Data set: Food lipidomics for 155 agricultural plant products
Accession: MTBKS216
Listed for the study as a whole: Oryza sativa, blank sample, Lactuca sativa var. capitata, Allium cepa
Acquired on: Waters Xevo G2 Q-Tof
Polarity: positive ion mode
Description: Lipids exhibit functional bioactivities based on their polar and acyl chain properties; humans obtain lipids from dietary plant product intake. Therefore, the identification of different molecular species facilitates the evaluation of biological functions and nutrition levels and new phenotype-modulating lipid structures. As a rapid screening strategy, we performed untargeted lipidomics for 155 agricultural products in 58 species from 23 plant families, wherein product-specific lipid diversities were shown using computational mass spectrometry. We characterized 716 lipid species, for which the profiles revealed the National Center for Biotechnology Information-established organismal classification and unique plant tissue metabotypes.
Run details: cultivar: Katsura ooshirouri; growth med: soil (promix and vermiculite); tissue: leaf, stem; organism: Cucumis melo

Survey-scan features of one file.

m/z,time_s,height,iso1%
391.2861,101,3.2e2,-
169.1323,101,4.9e2,-
619.4215,101,4.6e2,-
197.1202,102,3.9e2,-
1180.3682,102,3.3e2,-
199.1691,102,7.4e2,-
583.4180,102,6.2e2,-
328.2867,102,3.6e2,-
583.4024,102,4.4e2,-
885.7569,102,4.2e2,-
618.4222,102,9.4e2,-
169.1358,102,4.7e2,-
601.4177,103,1.2e3,-
241.2200,103,3.3e2,-
171.1473,103,9.7e2,-
618.4064,104,4.9e2,-
171.1387,104,3.7e2,-
326.3815,104,3.6e2,-
410.2726,105,8.0e2,-
228.2334,105,4.6e2,-
600.4640,105,3.1e2,-
114.0912,105,3.0e2,-
633.4108,105,4.3e2,-
199.1658,105,3.8e2,-
301.2113,105,3.0e2,-
583.4130,105,8.6e2,-
618.4298,105,1.3e3,47
1032.8190,105,1.0e3,-
226.1574,105,3.1e2,-
181.1234,105,3.0e2,-
1034.3236,106,5.7e2,-
128.1086,106,3.3e2,-
227.2052,106,3.2e2,-
1377.4330,106,3.2e2,-
128.1042,107,4.4e2,-
185.1181,107,3.4e2,-
409.2666,107,4.9e2,-
190.9582,107,8.1e2,-
144.9854,107,4.8e2,-
1377.7666,107,3.2e2,-
275.1637,107,5.0e2,-
227.2002,108,6.2e2,-
174.1304,108,5.3e2,-
556.4398,108,3.4e2,-
275.1721,108,4.2e2,-
144.9789,108,3.3e2,-
155.1180,108,4.5e2,-
273.1502,108,6.1e2,-
1088.5419,109,7.9e2,-
672.4282,109,6.4e2,-
512.4147,109,4.0e2,-
241.2171,109,3.3e2,-
520.3458,109,6.8e2,-
520.3243,109,5.1e2,-
512.4231,109,3.4e2,-
574.3677,109,5.8e2,-
1093.8863,109,5.6e2,-
600.4228,109,4.9e2,-
1088.8925,109,4.8e2,-
532.3547,109,1.5e3,40
603.4025,109,4.1e2,-
509.2841,110,3.9e2,-
621.4032,110,3.0e2,-
620.4129,110,6.2e2,-
634.4183,110,4.5e2,-
1094.2213,110,4.3e2,-
468.3869,110,3.1e2,-
575.3753,111,3.1e2,-
128.1092,112,7.8e2,-
603.3903,112,4.6e2,-
1022.5632,112,4.0e2,-
546.3696,112,1.2e3,-
255.2300,112,7.9e2,-
171.1522,112,6.8e2,-
190.9590,112,6.5e2,-
506.3285,112,4.1e2,-
155.1158,112,4.1e2,-
583.4135,112,3.9e2,-
672.4096,112,3.3e2,-
147.9283,113,9.2e2,-
532.3644,113,4.5e2,-
603.4268,113,4.5e2,-
585.4136,114,3.4e2,-
149.0258,114,6.7e2,-
114.0921,114,4.5e2,-
1027.0687,114,4.3e2,-
170.1304,114,7.5e2,-
1026.8178,114,3.5e2,-
615.3989,114,5.4e2,-
167.1061,114,4.3e2,-
616.2435,115,7.9e2,42
602.4232,115,7.6e2,-
616.3982,115,5.2e2,-
199.1657,115,3.8e2,-
185.1166,115,3.4e2,-
171.1365,116,3.6e2,-
618.4206,116,1.4e3,-
616.4090,116,5.1e2,-
583.4037,116,8.3e2,-
227.2015,116,3.1e2,-
455.2960,117,6.0e2,35
207.1484,117,4.1e2,-
118.0876,117,3.8e2,-
300.2882,117,5.6e2,-
155.1186,117,3.3e2,-
319.2840,117,5.4e2,-
177.0560,118,5.7e2,-
243.2127,118,5.4e2,-
155.1116,118,3.1e2,-
255.2315,118,3.0e2,-
171.1498,118,7.2e2,-
118.0901,118,3.6e2,-
646.4379,118,3.2e2,-
1376.7427,119,1.2e3,322
585.4226,119,3.5e2,-
1037.5749,120,1.3e3,-
335.2612,120,1.1e3,-
1376.7694,120,9.7e2,-
1038.0674,120,5.6e2,-
1034.5666,120,1.5e3,-
243.2104,120,1.1e3,-
1036.8272,120,6.4e2,132
1036.5702,120,5.8e2,-
1038.3164,120,5.0e2,-
412.3431,120,4.4e2,-
297.2127,120,3.1e2,-
384.3058,121,1.2e3,-
617.4160,121,5.4e2,-
275.2585,122,4.3e2,-
633.4101,122,4.2e2,-
155.1171,122,3.5e2,-
703.4544,122,3.4e2,-
1022.5824,122,1.0e3,-
147.9325,122,1.2e3,-
346.3331,122,9.5e2,-
702.4685,122,9.0e2,-
1023.3155,122,7.5e2,-
285.2245,122,4.3e2,-
1022.8222,123,1.3e3,-
188.9584,123,9.6e2,-
169.1311,123,9.5e2,-
583.4135,123,7.7e2,29
1088.5535,123,6.3e2,-
114.0905,123,4.0e2,-
1023.0772,123,1.4e3,-
199.1643,123,3.8e2,-
497.3378,123,3.7e2,-
301.2159,123,4.4e2,-
149.0250,124,1.1e3,-
269.2525,124,4.0e2,-
111.0943,124,4.0e2,-
634.4143,125,3.2e2,-
602.4274,125,1.3e3,-
149.9359,125,6.5e2,-
114.0929,125,3.7e2,-
241.2232,125,3.0e2,-
190.9563,125,8.4e2,-
646.4503,125,5.4e2,-
1083.8698,125,4.6e2,-
255.2335,125,3.9e2,-
688.4811,125,4.6e2,-
600.4198,126,1.1e3,-
799.4885,126,5.5e2,-
1032.8068,126,4.0e2,-
129.1036,126,3.8e2,-
125.1084,126,3.3e2,-
798.4973,126,9.1e2,-
617.4189,126,6.6e2,-
259.2053,126,5.1e2,-
771.4941,126,4.3e2,-
621.4496,126,3.3e2,-
336.3219,126,7.1e2,-
812.4979,126,5.7e2,-
170.1310,127,6.8e2,-
111.0915,127,5.4e2,-
700.4600,127,4.7e2,-
496.3459,127,4.9e2,-
285.2206,128,1.2e3,30
1034.0812,128,9.8e2,-
1028.5801,128,4.2e2,-
840.5438,128,3.9e2,-
149.9314,129,1.3e3,-
1032.5688,129,1.2e3,-
1032.3215,129,7.6e2,-
1377.1112,129,3.2e2,-
856.5440,130,1.0e3,-
861.4926,130,8.4e2,-
1077.5419,131,5.6e2,187
512.3214,131,5.3e2,-
352.3168,131,4.6e2,-
169.1358,131,4.9e2,-
179.0724,131,3.0e2,-
658.4179,132,3.1e2,-
149.9352,133,9.9e2,-
170.1213,133,4.7e2,-
183.1415,133,3.3e2,-
566.2532,133,5.8e2,-
838.5268,133,3.9e2,-
171.1495,135,9.4e2,-
704.4848,135,5.3e2,30
